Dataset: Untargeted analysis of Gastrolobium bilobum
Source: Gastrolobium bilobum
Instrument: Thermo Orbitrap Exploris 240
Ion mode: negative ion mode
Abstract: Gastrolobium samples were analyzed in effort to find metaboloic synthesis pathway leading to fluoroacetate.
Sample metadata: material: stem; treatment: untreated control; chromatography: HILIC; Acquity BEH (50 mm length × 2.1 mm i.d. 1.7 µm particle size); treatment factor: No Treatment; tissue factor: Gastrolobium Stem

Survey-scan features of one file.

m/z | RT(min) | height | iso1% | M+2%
269.0545 | 1.63 | 7.7e4 | - | -
191.0562 | 1.63 | 7.5e4 | - | -
137.9866 | 1.63 | 6.6e4 | - | -
129.9758 | 1.63 | 5.3e4 | - | -
184.9843 | 1.63 | 4.9e4 | - | -
171.9470 | 1.63 | 4.5e4 | - | -
318.9798 | 1.63 | 1.7e5 | - | -
174.8288 | 1.63 | 1.6e5 | - | -
337.8433 | 1.63 | 9.6e4 | - | -
605.1872 | 1.63 | 9.3e4 | - | -
98.9719 | 1.63 | 7.9e4 | - | -
210.9313 | 1.63 | 6.6e4 | - | -
172.9579 | 1.63 | 5.9e4 | - | -
168.9810 | 1.63 | 5.3e4 | - | -
203.0755 | 1.63 | 4.5e4 | - | -
170.8332 | 1.64 | 5.6e5 | - | -
168.8363 | 1.64 | 3.7e5 | - | -
116.9285 | 1.64 | 2.5e5 | - | -
194.9058 | 1.64 | 2.4e5 | - | -
113.9889 | 1.64 | 1.4e5 | - | -
378.8102 | 1.64 | 5.5e4 | - | -
143.8653 | 1.64 | 1.2e5 | - | -
327.8596 | 1.64 | 7.1e4 | - | -
191.8551 | 1.64 | 5.3e5 | - | -
172.8678 | 1.64 | 3.9e5 | - | -
144.9235 | 1.64 | 2.7e5 | - | -
495.1144 | 1.64 | 2.5e5 | - | -
141.8681 | 1.64 | 1.7e5 | - | -
359.8773 | 1.64 | 1.7e5 | - | -
162.8485 | 1.64 | 1.6e5 | - | -
127.0261 | 1.64 | 1.5e5 | - | -
128.8781 | 1.64 | 1.0e5 | - | -
174.8650 | 1.64 | 8.0e4 | - | -
167.8368 | 1.64 | 5.2e5 | - | -
171.8316 | 1.64 | 3.4e5 | - | -
185.8657 | 1.64 | 2.7e5 | - | -
215.1401 | 1.64 | 1.8e5 | - | -
126.8810 | 1.64 | 1.7e5 | - | -
357.8807 | 1.64 | 1.5e5 | - | -
238.8584 | 1.64 | 1.4e5 | - | -
215.8764 | 1.64 | 1.3e5 | - | -
102.9568 | 1.64 | 1.0e5 | - | -
240.8554 | 1.64 | 9.7e4 | - | -
321.9036 | 1.64 | 9.0e4 | - | -
317.8302 | 1.65 | 4.3e5 | - | -
319.8266 | 1.65 | 2.0e5 | - | -
265.8863 | 1.65 | 2.3e5 | - | -
296.9815 | 1.65 | 2.0e5 | - | -
93.0079 | 1.65 | 5.5e5 | - | -
217.8657 | 1.65 | 4.7e5 | - | -
218.9652 | 1.65 | 3.3e5 | - | -
184.8685 | 1.65 | 2.2e5 | - | -
183.8346 | 1.65 | 5.7e5 | - | -
411.6529 | 1.65 | 4.7e5 | - | -
467.7160 | 1.65 | 3.3e5 | - | -
161.8499 | 1.65 | 5.4e5 | - | -
163.8468 | 1.65 | 4.7e5 | - | -
125.8732 | 1.65 | 3.8e5 | - | -
211.8310 | 1.65 | 3.0e5 | - | -
127.8703 | 1.65 | 3.0e5 | - | -
239.0773 | 1.65 | 1.6e5 | - | -
70.9461 | 1.66 | 3.3e5 | - | -
89.0244 | 1.66 | 5.8e5 | - | -
199.8205 | 1.66 | 4.9e5 | - | -
94.9250 | 1.66 | 3.4e5 | - | -
483.1273 | 1.66 | 3.8e5 | - | -
227.0527 | 1.66 | 3.3e5 | - | -
134.8946 | 1.67 | 4.9e5 | - | -
163.8974 | 1.67 | 3.7e5 | - | -
170.8481 | 1.67 | 3.1e5 | - | -
157.8627 | 1.67 | 6.0e5 | - | -
156.8657 | 1.67 | 4.2e5 | - | -
220.8536 | 1.67 | 4.1e5 | - | -
96.9696 | 1.67 | 3.2e5 | - | -
120.0316 | 1.67 | 2.0e5 | - | -
173.8426 | 1.67 | 6.0e5 | - | -
182.8713 | 1.67 | 3.4e5 | - | -
223.8395 | 1.67 | 3.3e5 | - | -
110.8990 | 1.68 | 5.8e5 | - | -
144.9235 | 1.68 | 2.9e5 | - | -
136.8629 | 1.68 | 5.8e5 | - | -
118.9308 | 1.68 | 4.6e5 | - | -
286.8534 | 1.69 | 1.9e5 | - | -
266.9500 | 1.70 | 5.9e4 | - | -
548.7664 | 1.70 | 3.7e5 | 11 | 47
632.7277 | 1.70 | 1.4e5 | - | -
885.6110 | 1.70 | 7.1e4 | 56 | -
843.6295 | 1.70 | 6.6e4 | - | -
716.6891 | 1.70 | 8.3e4 | 35 | -
802.6485 | 1.70 | 6.8e4 | - | -
800.6504 | 1.70 | 6.0e4 | - | -
468.8017 | 1.70 | 5.9e4 | - | -
634.7263 | 1.71 | 8.0e4 | - | -
801.6498 | 1.71 | 6.7e4 | - | -
842.6312 | 1.71 | 5.7e4 | - | -
68.9958 | 1.71 | 5.4e4 | - | -
384.8403 | 1.71 | 4.9e4 | - | -
759.6689 | 1.71 | 8.8e4 | 57 | -
758.6707 | 1.71 | 6.3e4 | - | -
718.6875 | 1.71 | 6.3e4 | - | -
563.1021 | 1.71 | 9.8e4 | - | -
844.6308 | 1.71 | 5.2e4 | - | -
126.9050 | 1.72 | 5.7e4 | - | -
98.9068 | 1.72 | 1.9e5 | - | -
223.7983 | 1.72 | 1.1e5 | - | -
225.7957 | 1.72 | 7.1e4 | - | -
68.9957 | 1.72 | 7.0e4 | - | -
221.8005 | 1.72 | 6.4e4 | - | -
100.9052 | 1.72 | 5.3e4 | - | -
144.8943 | 1.72 | 5.2e4 | - | -
538.7375 | 1.72 | 5.1e4 | - | -
456.7740 | 1.72 | 4.6e4 | - | -
372.8126 | 1.72 | 7.0e4 | - | -
288.8509 | 1.72 | 6.6e4 | - | -
155.8742 | 1.73 | 2.9e5 | - | -
157.8720 | 1.73 | 1.7e5 | - | -
286.8535 | 1.73 | 1.3e5 | - | -
454.7768 | 1.73 | 7.4e4 | - | -
532.7924 | 1.73 | 7.0e4 | - | -
364.8698 | 1.73 | 1.9e5 | - | -
462.1648 | 1.73 | 1.1e5 | - | -
366.8680 | 1.73 | 5.8e4 | - | -
448.8312 | 1.73 | 1.1e5 | - | -
442.8127 | 1.73 | 7.9e4 | - | -
354.8410 | 1.73 | 7.0e4 | - | -
196.9469 | 1.73 | 1.5e5 | - | -
274.8899 | 1.73 | 9.1e4 | - | -
348.8227 | 1.73 | 4.6e4 | - | -
358.8512 | 1.74 | 1.3e5 | - | -
270.8796 | 1.74 | 9.1e4 | - | -
204.0302 | 1.74 | 1.5e5 | - | -
182.9776 | 1.74 | 7.3e4 | - | -
159.8694 | 1.74 | 5.5e4 | - | -
465.1036 | 1.74 | 5.4e4 | - | -
315.8931 | 1.74 | 5.0e4 | - | -
249.0953 | 1.74 | 1.3e5 | - | -
279.0834 | 1.74 | 1.1e5 | - | -
239.0666 | 1.74 | 8.5e4 | - | -
405.9925 | 1.74 | 5.0e4 | - | -
322.0311 | 1.75 | 1.0e5 | - | -
347.0709 | 1.75 | 9.8e4 | - | -
300.0492 | 1.75 | 8.8e4 | - | -
172.8678 | 1.75 | 8.3e4 | - | -
143.0463 | 1.75 | 6.9e4 | - | -
93.0079 | 1.75 | 5.0e5 | - | -
233.0779 | 1.75 | 4.0e5 | 10 | -
118.9926 | 1.75 | 4.0e5 | - | -
269.0546 | 1.75 | 3.3e5 | - | -
243.0623 | 1.75 | 1.7e5 | - | -
265.0542 | 1.75 | 1.2e5 | - | -
271.0517 | 1.75 | 1.2e5 | - | -
162.8391 | 1.75 | 1.0e5 | - | -
411.1065 | 1.75 | 9.5e4 | - | -
284.0751 | 1.75 | 9.2e4 | - | -
114.9898 | 1.75 | 5.0e4 | - | -
227.0606 | 1.75 | 4.8e4 | - | -
226.9962 | 1.75 | 4.5e4 | - | -
187.0379 | 1.75 | 4.4e5 | - | -
151.0612 | 1.75 | 3.1e5 | - | -
421.1352 | 1.75 | 2.4e5 | - | -
189.0349 | 1.75 | 1.8e5 | - | -
68.9957 | 1.75 | 1.7e5 | - | -
170.8708 | 1.75 | 1.2e5 | - | -
160.8421 | 1.75 | 9.9e4 | - | -
296.0737 | 1.75 | 9.6e4 | - | -
338.0051 | 1.75 | 8.1e4 | - | -
165.0225 | 1.75 | 7.2e4 | - | -
416.8099 | 1.75 | 5.6e4 | - | -
262.9761 | 1.75 | 4.5e4 | - | -
197.0667 | 1.75 | 5.5e5 | 8 | -
159.0299 | 1.75 | 7.0e4 | - | -
332.8488 | 1.75 | 4.9e4 | - | -
180.8996 | 1.76 | 1.5e5 | - | -
338.8671 | 1.76 | 5.8e4 | - | -
227.0575 | 1.76 | 6.8e4 | - | -
399.1509 | 1.76 | 5.1e4 | - | -
280.9084 | 1.76 | 2.5e5 | - | -
182.8967 | 1.76 | 7.1e4 | - | -
516.8183 | 1.76 | 4.6e4 | - | -
68.9957 | 1.77 | 1.7e5 | - | -
432.8572 | 1.77 | 7.4e4 | - | -
230.7664 | 1.77 | 6.5e4 | - | -
254.9057 | 1.77 | 5.6e4 | - | -
341.0878 | 1.77 | 4.9e5 | 16 | -
342.8773 | 1.77 | 2.1e5 | - | -
182.9988 | 1.77 | 7.3e4 | - | -
377.0646 | 1.77 | 5.3e4 | - | -
348.8958 | 1.78 | 2.0e5 | - | -
426.8387 | 1.78 | 1.4e5 | - | -
116.9285 | 1.78 | 2.0e5 | - | -
118.9925 | 1.78 | 4.3e5 | - | -
242.9998 | 1.78 | 5.7e4 | - | -
500.8445 | 1.78 | 4.5e4 | - | -
102.9568 | 1.78 | 1.6e5 | - | -
416.8832 | 1.78 | 9.2e4 | - | -
66.0098 | 1.78 | 8.2e4 | - | -
80.0016 | 1.78 | 4.5e4 | - | -
282.0845 | 1.79 | 3.1e5 | 16 | -
350.0722 | 1.79 | 7.5e4 | - | -
366.0461 | 1.79 | 6.4e4 | - | -
